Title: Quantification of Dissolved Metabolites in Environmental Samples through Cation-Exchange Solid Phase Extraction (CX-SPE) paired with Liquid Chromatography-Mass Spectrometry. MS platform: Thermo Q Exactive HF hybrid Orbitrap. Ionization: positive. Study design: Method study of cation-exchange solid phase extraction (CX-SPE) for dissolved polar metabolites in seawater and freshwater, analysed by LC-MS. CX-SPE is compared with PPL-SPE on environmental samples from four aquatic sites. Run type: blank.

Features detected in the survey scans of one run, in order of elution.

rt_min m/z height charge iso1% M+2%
6.10 143.118 1.9e4 - - -
6.10 286.202 1.8e4 - - -
6.10 163.123 1.7e4 - - -
6.10 140.071 1.6e4 - - -
6.12 340.123 2.4e4 - - -
6.12 493.327 2.1e4 - - -
6.12 312.041 2.0e4 - - -
6.12 167.045 1.8e4 - - -
6.13 117.103 2.7e4 - - -
6.13 256.264 1.7e4 - - -
6.13 245.113 1.7e4 - - -
6.15 144.927 2.4e4 - - -
6.16 222.113 2.5e4 - - -
6.16 234.185 1.8e4 - - -
6.16 212.164 1.8e4 - - -
6.16 152.107 1.8e4 - - -
6.16 244.118 1.5e4 - - -
6.18 292.036 8.8e4 - - -
6.18 503.124 6.6e4 - - -
6.18 115.123 2.5e4 - - -
6.18 121.076 2.0e4 - - -
6.18 416.215 1.9e4 - - -
6.19 290.269 6.7e4 - - -
6.19 475.143 2.2e4 - - -
6.19 140.107 1.9e4 - - -
6.19 82.945 1.8e4 - - -
6.19 210.185 1.7e4 - - -
6.19 111.081 1.6e4 - - -
6.19 191.143 1.6e4 - - -
6.19 164.136 1.5e4 - - -
6.19 388.196 1.5e4 - - -
6.21 105.045 1.2e5 - - -
6.21 226.053 2.9e4 - - -
6.21 127.050 2.5e4 - - -
6.21 421.233 2.4e4 - - -
6.21 226.211 2.3e4 - - -
6.21 67.030 2.3e4 - - -
6.21 152.071 2.2e4 - - -
6.21 175.017 2.2e4 - - -
6.21 258.243 2.0e4 - - -
6.21 164.107 2.0e4 - - -
6.21 294.133 1.9e4 - - -
6.21 82.053 1.8e4 - - -
6.21 381.109 1.7e4 - - -
6.21 146.081 1.7e4 - - -
6.21 358.234 1.6e4 - - -
6.22 225.033 6.1e4 - - -
6.22 194.129 2.6e4 - - -
6.22 154.086 2.4e4 - - -
6.22 319.055 2.3e4 - - -
6.22 137.082 2.2e4 - - -
6.22 288.144 2.0e4 - - -
6.22 422.203 2.0e4 - - -
6.22 88.022 1.9e4 - - -
6.22 663.453 1.9e4 - - -
6.22 135.044 1.8e4 - - -
6.22 261.160 1.7e4 - - -
6.22 180.109 1.6e4 - - -
6.22 335.978 1.5e4 - - -
6.24 226.108 2.6e4 - - -
6.24 217.107 2.1e4 - - -
6.24 237.076 2.1e4 - - -
6.24 246.134 2.0e4 - - -
6.24 717.127 1.9e4 - - -
6.24 185.129 1.8e4 - - -
6.24 410.374 1.7e4 - - -
6.24 162.055 1.7e4 - - -
6.26 343.295 6.0e4 - - -
6.26 114.066 4.3e4 - - -
6.26 314.179 2.5e4 - - -
6.26 177.113 2.2e4 - - -
6.26 158.118 2.2e4 - - -
6.26 153.066 2.0e4 - - -
6.26 344.228 2.0e4 - - -
6.26 181.109 1.8e4 - - -
6.27 294.032 4.3e4 - - -
6.27 108.056 2.9e4 - - -
6.27 445.667 2.8e4 - - -
6.27 430.020 2.2e4 - - -
6.27 399.347 2.0e4 - - -
6.27 216.124 1.9e4 - - -
6.27 182.190 1.7e4 - - -
6.27 164.118 1.7e4 - - -
6.27 224.092 1.5e4 - - -
6.29 452.322 2.2e4 - - -
6.29 383.134 1.6e4 - - -
6.30 141.102 1.8e4 - - -
6.32 467.147 2.5e4 - - -
6.32 504.124 2.1e4 - - -
6.32 100.087 2.1e4 - - -
6.32 181.033 2.1e4 - - -
6.32 475.142 2.0e4 - - -
6.33 105.045 1.3e5 - - -
6.33 195.027 1.1e5 - - -
6.33 137.107 3.0e4 - - -
6.33 108.081 2.1e4 - - -
6.33 294.134 1.7e4 - - -
6.33 110.080 1.7e4 - - -
6.35 126.077 3.0e4 - - -
6.35 141.113 2.2e4 - - -
6.35 220.169 2.2e4 - - -
6.35 335.158 1.9e4 - - -
6.37 85.040 1.7e4 - - -
6.37 277.155 1.5e4 - - -
6.38 550.709 2.6e4 - - -
6.38 217.089 1.6e4 - - -
6.40 102.067 2.8e4 - - -
6.40 256.264 1.6e4 - - -
6.41 154.123 1.6e4 - - -
6.43 105.045 1.1e5 - - -
6.43 680.994 2.3e4 - - -
6.43 371.327 2.1e4 - - -
6.44 121.040 4.1e4 - - -
6.44 354.336 3.9e4 - - -
6.44 411.260 3.2e4 - - -
6.44 109.102 2.8e4 - - -
6.44 227.249 2.2e4 - - -
6.44 144.081 1.7e4 - - -
6.44 208.181 1.6e4 - - -
6.46 680.480 2.4e4 - - -
6.46 158.096 1.9e4 - - -
6.48 213.094 1.1e5 - - -
6.48 167.082 2.0e4 - - -
6.48 108.045 1.9e4 - - -
6.48 416.215 1.9e4 - - -
6.48 657.255 1.7e4 - - -
6.48 170.027 1.6e4 - - -
6.49 105.034 2.4e4 - - -
6.49 144.928 1.9e4 - - -
6.51 474.144 4.1e4 - - -
6.51 366.211 2.3e4 - - -
6.51 211.294 2.3e4 - - -
6.51 224.092 2.0e4 - - -
6.51 444.168 1.9e4 - - -
6.51 466.990 1.5e4 - - -
6.52 105.045 1.2e5 - - -
6.52 461.139 3.1e4 - - -
6.52 261.121 2.3e4 - - -
6.52 212.901 2.2e4 - - -
6.52 370.234 2.1e4 - - -
6.52 67.030 2.0e4 - - -
6.52 434.039 1.7e4 - - -
6.52 209.013 1.7e4 - - -
6.54 126.078 3.7e4 - - -
6.54 101.035 2.3e4 - - -
6.54 399.972 2.1e4 - - -
6.54 388.197 1.9e4 - - -
6.55 210.074 6.1e4 - - -
6.55 188.128 2.6e4 - - -
6.55 130.050 2.0e4 - - -
6.55 244.118 1.9e4 - - -
6.55 202.108 1.8e4 - - -
6.57 244.264 2.5e4 - - -
6.57 170.129 2.2e4 - - -
6.57 138.969 1.8e4 - - -
6.57 354.051 1.6e4 - - -
6.57 663.453 1.6e4 - - -
6.59 162.066 4.5e4 - - -
6.59 190.061 2.1e4 - - -
6.60 245.079 2.1e4 - - -
6.60 261.160 2.1e4 - - -
6.60 392.192 1.9e4 - - -
6.60 146.118 1.8e4 - - -
6.62 521.217 1.8e4 - - -
6.62 451.117 1.7e4 - - -
6.62 680.994 1.7e4 - - -
6.63 186.066 4.4e4 - - -
6.63 224.100 2.6e4 - - -
6.65 170.118 2.8e4 - - -
6.65 245.095 2.3e4 - - -
6.65 178.108 2.3e4 - - -
6.65 233.112 2.0e4 - - -
6.65 246.984 1.6e4 - - -
6.65 452.321 1.6e4 - - -
6.65 304.176 1.6e4 - - -
6.65 234.185 1.6e4 - - -
6.65 339.265 1.5e4 - - -
6.66 668.157 7.0e4 - - -
6.66 380.174 6.5e4 - - -
6.66 170.081 4.0e4 - - -
6.66 680.060 3.5e4 - - -
6.66 446.990 3.3e4 - - -
6.66 150.112 2.9e4 - - -
6.66 562.613 2.7e4 - - -
6.66 240.142 2.4e4 - - -
6.66 646.175 2.3e4 - - -
6.66 161.096 2.1e4 - - -
6.66 149.071 2.0e4 - - -
6.66 178.986 1.9e4 - - -
6.66 140.107 1.9e4 - - -
6.66 406.056 1.7e4 - - -
6.68 394.189 3.6e4 - - -
6.68 132.066 2.9e4 - - -
6.68 273.147 2.5e4 - - -
6.68 406.189 1.8e4 - - -
6.68 150.091 1.8e4 - - -
6.68 182.118 1.6e4 - - -
6.70 318.123 1.4e5 - - -
6.70 287.007 1.4e5 - - -
6.70 354.337 8.6e4 - - -
